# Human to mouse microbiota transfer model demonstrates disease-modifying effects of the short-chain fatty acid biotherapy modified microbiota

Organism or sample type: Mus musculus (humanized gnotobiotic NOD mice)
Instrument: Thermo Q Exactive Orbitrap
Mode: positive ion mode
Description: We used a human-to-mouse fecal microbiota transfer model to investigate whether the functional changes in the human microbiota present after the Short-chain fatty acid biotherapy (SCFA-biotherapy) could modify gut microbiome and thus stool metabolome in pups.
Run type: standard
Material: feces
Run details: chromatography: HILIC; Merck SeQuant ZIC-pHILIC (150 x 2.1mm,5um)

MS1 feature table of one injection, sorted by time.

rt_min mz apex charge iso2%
9.12 268.1911 9.2e4 - -
9.14 212.1288 2.3e5 - -
9.15 374.8580 2.2e5 - -
9.15 212.1369 1.3e5 - -
9.15 452.3570 9.9e4 - -
9.17 526.8844 3.8e5 - -
9.17 182.1028 1.7e5 - -
9.17 552.8128 1.1e5 - -
9.17 629.8440 1.0e5 - -
9.17 167.0819 1.0e5 - -
9.18 380.9009 4.6e5 - -
9.18 570.8481 1.9e5 - -
9.18 164.0922 1.4e5 - -
9.18 208.0611 9.5e4 - -
9.20 308.8863 2.1e5 - -
9.20 165.0763 1.3e5 - -
9.20 340.0424 1.2e5 - -
9.22 357.2832 1.1e5 - -
9.22 285.2418 1.0e5 - -
9.22 294.2070 9.2e4 - -
9.23 212.0683 1.6e5 - -
9.23 340.2041 1.5e5 - -
9.26 632.8484 2.8e5 - -
9.26 340.3278 1.6e5 - -
9.26 221.1176 9.3e4 - -
9.28 136.0620 5.6e5 - -
9.28 373.1848 1.2e5 - -
9.28 508.8473 1.1e5 - -
9.28 186.9125 9.2e4 - -
9.30 275.0755 5.0e5 - -
9.30 227.1993 1.3e5 - -
9.30 546.7962 1.2e5 - -
9.30 159.0769 1.2e5 - -
9.30 209.0692 9.6e4 - -
9.31 291.0493 3.2e5 - -
9.31 156.0772 2.6e5 - -
9.31 117.0661 2.6e5 - -
9.31 716.8302 2.1e5 - -
9.31 113.0711 2.1e5 - -
9.31 175.0874 1.9e5 - -
9.31 195.0883 1.5e5 - -
9.31 453.2782 1.4e5 - -
9.31 128.0822 1.4e5 - -
9.31 99.0554 1.3e5 - -
9.31 125.0712 1.3e5 - -
9.31 396.2188 1.2e5 - -
9.31 209.1025 1.0e5 - -
9.31 968.7741 1.0e5 - -
9.31 115.0504 9.9e4 - -
9.31 170.1405 9.9e4 - -
9.31 157.0975 9.8e4 - -
9.31 227.1526 9.6e4 - -
9.31 308.5687 9.5e4 - -
9.31 124.0871 9.3e4 - -
9.33 97.9915 5.8e5 - -
9.33 253.0937 1.9e5 - -
9.33 480.8538 9.9e4 - -
9.35 105.0741 9.8e4 - -
9.36 212.1230 1.5e5 - -
9.38 884.7953 1.0e5 - -
9.38 337.2121 9.7e4 - -
9.39 164.0346 1.1e5 - -
9.39 454.8483 9.3e4 - -
9.41 462.3502 2.6e5 - -
9.41 212.1356 1.9e5 - -
9.41 340.3403 1.6e5 - -
9.43 212.9364 2.0e5 - -
9.43 348.2572 1.6e5 - -
9.43 442.9016 1.2e5 - -
9.43 173.1290 9.1e4 - -
9.44 212.0622 2.8e5 - -
9.44 340.1920 2.1e5 - -
9.46 541.1484 4.8e5 1 -
9.46 182.1545 1.2e5 - -
9.46 252.1591 1.0e5 - -
9.47 111.0555 3.4e5 - -
9.47 541.9887 1.6e5 - -
9.47 307.2131 1.3e5 - -
9.47 129.1025 1.2e5 - -
9.47 277.7317 1.1e5 - -
9.47 215.1758 1.1e5 - -
9.49 349.7670 5.5e5 - -
9.49 374.0239 4.3e5 - -
9.49 395.2159 4.2e5 - -
9.49 393.0685 1.7e5 - -
9.49 274.9359 1.5e5 - -
9.49 458.0073 1.2e5 - -
9.49 358.8937 1.1e5 - -
9.51 464.8832 2.9e5 - -
9.51 212.0744 2.9e5 - -
9.51 88.0757 2.3e5 - -
9.52 352.0418 5.0e5 1 -
9.52 258.1703 1.8e5 - -
9.52 340.2039 1.5e5 - -
9.52 227.1381 1.1e5 - -
9.54 396.0060 3.0e5 - -
9.54 654.8296 1.5e5 - -
9.54 206.1545 1.4e5 - -
9.55 446.8467 2.3e5 - -
9.55 86.0714 2.1e5 - -
9.55 486.2932 1.8e5 - -
9.55 340.3277 1.6e5 - -
9.55 440.8309 1.3e5 - -
9.55 158.1180 1.0e5 - -
9.55 563.9708 9.2e4 - -
9.55 164.0794 9.0e4 - -
9.57 443.1194 4.1e5 - -
9.57 679.5728 1.2e5 - -
9.57 239.1501 9.7e4 - -
9.58 325.1547 4.9e5 - -
9.58 114.0976 4.4e5 - -
9.58 300.7065 2.2e5 - -
9.58 302.5653 2.2e5 - -
9.58 694.8480 1.8e5 - -
9.58 171.1206 1.4e5 - -
9.58 352.2536 1.3e5 - -
9.58 453.4102 1.3e5 - -
9.60 212.0565 2.3e5 - -
9.60 340.1803 1.7e5 - -
9.60 456.3530 1.5e5 - -
9.60 201.0876 1.4e5 - -
9.60 334.8659 1.1e5 - -
9.60 174.1129 1.0e5 - -
9.62 152.0225 4.4e5 - -
9.62 355.2233 3.9e5 - -
9.62 158.0305 1.9e5 - -
9.62 210.1971 1.8e5 - -
9.62 229.1552 1.1e5 - -
9.62 101.1157 9.5e4 - -
9.63 186.0879 3.7e5 - -
9.63 340.3154 1.9e5 - -
9.63 277.7314 1.4e5 - -
9.63 356.8565 1.1e5 - -
9.63 191.1113 1.0e5 - -
9.63 508.8470 1.0e5 - -
9.65 413.7912 1.6e5 - -
9.66 800.8125 1.4e5 - -
9.66 226.9051 1.3e5 - -
9.66 193.1344 1.1e5 - -
9.66 195.0656 1.0e5 - -
9.66 226.0958 1.0e5 - -
9.68 358.8934 1.1e5 - -
9.68 319.8957 1.0e5 - -
9.68 240.1320 9.8e4 - -
9.70 340.3285 2.4e5 - -
9.70 212.0680 1.9e5 - -
9.70 546.7959 1.3e5 - -
9.70 778.8309 1.1e5 - -
9.70 203.9563 9.9e4 - -
9.70 252.1593 8.9e4 - -
9.71 285.2417 1.1e5 - -
9.71 440.8305 1.1e5 - -
9.73 442.9025 1.5e5 - -
9.73 552.8127 1.2e5 - -
9.73 452.3567 1.1e5 - -
9.73 682.5196 9.9e4 - -
9.74 226.1077 1.0e5 - -
9.74 227.1993 1.0e5 - -
9.76 89.0711 2.8e5 - -
9.76 312.8929 1.0e5 - -
9.76 180.0445 1.0e5 - -
9.78 117.0662 2.0e5 - -
9.78 88.0507 1.1e5 - -
9.78 884.7947 1.0e5 - -
9.78 157.0976 1.0e5 - -
9.78 182.1543 9.0e4 - -
9.79 144.0447 2.5e5 - -
9.81 118.0653 6.5e5 - -
9.81 268.1914 1.0e5 - -
9.82 610.8661 1.7e5 - -
9.82 311.0229 1.5e5 - -
9.84 113.0348 4.1e5 - -
9.84 307.2129 1.3e5 - -
9.85 245.0774 2.8e5 - -
9.85 289.0412 2.3e5 - -
9.85 173.0675 9.3e4 - -
9.87 148.0395 1.2e5 - -
9.87 472.3787 1.2e5 - -
9.87 208.9391 1.0e5 - -
9.87 133.0650 9.7e4 - -
9.89 267.0593 2.6e5 - -
9.89 88.0757 2.2e5 - -
9.89 334.8656 1.4e5 - -
9.89 348.7739 1.4e5 - -
9.90 220.1337 2.5e5 - -
9.90 132.0658 1.7e5 - -
9.92 349.1798 2.1e5 - -
9.93 196.0968 4.3e5 - -
9.93 212.0789 3.0e5 - -
9.93 212.1353 3.0e5 - -
9.93 100.0394 1.7e5 - -
9.93 327.0919 1.4e5 - -
9.93 172.1700 1.2e5 - -
9.93 156.0771 1.0e5 - -
9.93 116.1071 9.9e4 - -
9.95 305.1097 2.5e5 - -
9.96 165.0551 1.8e5 - -
9.96 183.1021 9.8e4 - -
9.98 102.1278 3.3e5 - -
9.98 350.2685 2.1e5 - -
9.98 476.3290 1.2e5 - -
9.99 233.1137 4.7e5 - -
9.99 252.0486 3.1e5 - -
9.99 120.9924 2.8e5 - -
9.99 491.9712 1.8e5 - -
9.99 135.0635 1.7e5 - -
9.99 379.9642 1.5e5 - -
9.99 235.0203 1.2e5 - -
10.01 333.1451 5.4e5 1 -
10.01 115.0504 4.6e5 - -
10.01 451.1135 3.4e5 - -
10.01 255.0958 3.1e5 - -
10.01 285.0490 2.9e5 - -
10.01 93.0335 2.8e5 - -
10.01 451.9535 2.7e5 - -
10.01 299.1241 2.7e5 - -
10.01 429.9719 2.5e5 - -
10.01 168.0657 2.4e5 - -
10.01 111.0443 2.1e5 - -
10.01 189.0743 1.8e5 - -
10.01 106.9718 1.7e5 - -
10.01 316.1890 1.6e5 - -
10.01 681.9185 1.2e5 - -
10.01 121.0513 1.2e5 - -
10.03 259.0694 3.8e5 - -
10.03 340.2168 3.5e5 - -
10.03 407.9894 2.2e5 - -
10.03 86.0601 1.7e5 - -
10.03 348.7732 1.3e5 - -
10.03 92.0427 1.2e5 - -
10.04 178.0504 5.7e5 - -
10.04 139.0392 5.6e5 - -
10.04 480.1630 4.9e5 - -
10.04 429.1306 4.0e5 - -
10.04 457.0604 2.9e5 - -
10.04 435.0778 2.7e5 - -
10.04 185.0426 2.0e5 - -
10.04 150.0551 1.8e5 - -
10.04 262.1442 1.2e5 - -
10.06 262.0066 4.3e5 - -
10.06 291.0569 3.8e5 - -
10.06 212.0682 2.9e5 - -
10.06 116.1436 2.4e5 - -
10.06 236.1811 1.9e5 - -
10.06 392.2879 1.7e5 - -
10.06 541.0427 1.5e5 - -
10.06 166.9753 1.4e5 - -
10.06 210.1494 1.3e5 - -
10.07 196.0255 5.8e5 - -
10.07 235.6891 4.9e5 - -
10.07 213.1785 2.7e5 - -
10.07 233.0637 2.5e5 - -
10.07 513.9550 2.0e5 - -
10.07 138.0552 1.7e5 - -
10.07 575.9557 1.7e5 - -
10.07 209.0695 1.5e5 - -
10.09 385.9815 4.8e5 - -
10.09 331.7562 3.0e5 - -
10.09 196.1320 2.4e5 - -
10.09 270.0782 2.3e5 - -
10.09 238.1442 1.7e5 - -
10.09 563.0228 1.7e5 - -
10.09 261.1217 1.5e5 - -
10.10 212.1122 3.4e5 - -
10.10 462.8512 2.5e5 - -
10.10 220.0482 2.2e5 - -
10.10 301.9992 1.8e5 - -
10.10 454.3147 1.6e5 - -
10.10 105.0741 1.6e5 - -
10.10 154.0865 1.4e5 - -
10.10 163.1333 1.3e5 - -
10.12 212.0745 4.7e5 - -
10.12 166.0502 4.6e5 - -
10.12 405.1997 2.3e5 - -
10.12 212.1758 1.8e5 - -
10.12 124.0871 1.6e5 - -
10.12 180.1025 1.3e5 - -
10.13 171.1208 1.3e5 - -
10.13 476.3305 1.3e5 - -
10.13 256.1662 1.2e5 - -
10.15 196.0315 4.6e5 - -
10.15 196.0960 4.4e5 - -
10.15 121.0462 4.3e5 - -
10.15 131.1626 1.7e5 - -
10.15 192.1300 1.7e5 - -
10.15 340.3153 1.5e5 - -
10.15 360.1807 1.2e5 - -
10.15 439.1855 1.1e5 - -
10.17 168.0772 1.6e5 - -
10.17 121.0493 1.4e5 - -
10.18 227.6777 6.4e5 - -
10.18 212.0626 4.1e5 - -
10.18 212.1347 3.8e5 - -
10.18 340.3387 2.6e5 - -
10.18 340.1923 2.4e5 - -
10.18 112.0649 2.0e5 - -
10.18 240.1430 1.3e5 - -
10.20 113.0477 2.7e5 - -
10.20 112.0374 1.9e5 - -
10.20 302.5654 1.5e5 - -
10.20 137.0811 1.5e5 - -
10.20 113.0711 1.3e5 - -
10.20 167.0819 1.0e5 - -
10.21 159.0281 3.7e5 - -
10.21 117.0548 1.7e5 - -
10.21 210.1132 1.1e5 - -
10.23 198.0578 6.8e5 - -
10.23 455.1892 6.7e5 1 -
10.23 172.1166 3.8e5 - -
10.24 348.7734 2.2e5 - -
10.24 319.8958 1.1e5 - -
10.24 236.1910 1.1e5 - -
10.26 266.0540 5.4e5 - -
10.26 88.0758 3.2e5 - -
10.26 342.2658 1.8e5 - -
10.26 208.9392 1.2e5 - -
10.26 542.8566 1.1e5 - -
10.26 224.1863 9.9e4 - -
10.26 215.1762 9.1e4 - -
10.28 95.0603 3.5e5 - -
10.28 343.1544 1.6e5 - -
10.28 180.0445 1.2e5 - -
10.28 140.0708 9.7e4 - -
10.28 148.0396 9.4e4 - -
10.29 253.0823 3.7e5 - -
10.29 220.0697 2.7e5 - -
10.29 112.0599 1.9e5 - -
10.29 145.0975 1.5e5 - -
10.31 198.1229 5.0e5 - -
10.31 136.0396 2.1e5 - -
10.31 372.2497 1.5e5 - -
10.31 130.0865 1.4e5 - -
10.31 127.0869 1.3e5 - -
10.31 564.8355 1.2e5 - -
10.31 128.0820 1.2e5 - -
10.31 120.0657 1.0e5 - -
10.32 198.0632 5.6e5 - -
10.32 199.2175 1.6e5 - -
10.32 373.2584 1.5e5 - -
10.32 111.0748 1.3e5 - -
10.32 193.1347 1.3e5 - -
10.32 124.0396 1.3e5 - -
10.32 212.0139 1.2e5 - -
10.32 187.1084 1.0e5 - -
10.32 199.1700 9.4e4 - -
10.32 182.1545 9.3e4 - -
10.34 198.0521 6.8e5 - -
10.34 485.2006 3.9e5 - -
10.34 237.1965 3.3e5 - -
10.34 352.2534 1.5e5 - -
10.34 172.1699 1.3e5 - -
10.34 216.1231 1.2e5 - -
10.37 95.0603 3.0e5 - -
10.37 100.0758 2.0e5 - -
10.37 362.0234 1.7e5 - -
10.37 118.0500 1.4e5 - -
10.37 235.1182 1.2e5 - -
10.37 352.8763 1.1e5 - -
10.37 171.1207 1.1e5 - -
10.37 284.1059 9.5e4 - -
10.39 212.0682 2.8e5 - -
10.39 213.1783 1.9e5 - -
10.39 340.3276 1.9e5 - -
10.39 340.2043 1.8e5 - -
10.39 413.7911 1.7e5 - -
10.39 131.1626 1.4e5 - -
10.39 454.3816 1.3e5 - -
10.39 153.0909 1.2e5 - -
10.39 191.0456 1.2e5 - -
10.40 302.0727 3.1e5 - -
10.40 177.0551 2.2e5 - -
10.40 173.0813 1.6e5 - -
10.40 297.0682 1.1e5 - -
10.42 187.0719 1.6e5 - -
10.42 126.0621 1.4e5 - -
10.42 179.1070 1.3e5 - -
10.42 408.0379 9.6e4 - -
10.43 210.1144 3.2e5 - -
10.43 469.1972 2.4e5 - -
10.43 209.1018 1.2e5 - -
10.43 592.8315 1.2e5 - -
10.45 515.2106 3.9e5 - -
10.45 471.3501 2.2e5 - -
10.45 360.1813 1.4e5 - -
10.45 298.0633 1.3e5 - -
10.45 128.0821 1.1e5 - -
10.47 491.1789 3.1e5 - -
10.47 340.2265 2.3e5 - -
10.47 401.2476 1.2e5 - -
10.48 302.5655 2.0e5 - -
10.48 362.0827 1.9e5 - -
10.48 144.1022 1.6e5 - -
10.48 157.0612 1.2e5 - -
10.48 621.8571 1.0e5 - -
10.48 238.1807 9.3e4 - -
10.48 307.2132 9.2e4 - -
10.50 508.8472 1.3e5 - -
10.50 174.1128 9.6e4 - -
10.51 290.8849 1.7e5 - -
10.51 150.0270 1.6e5 - -
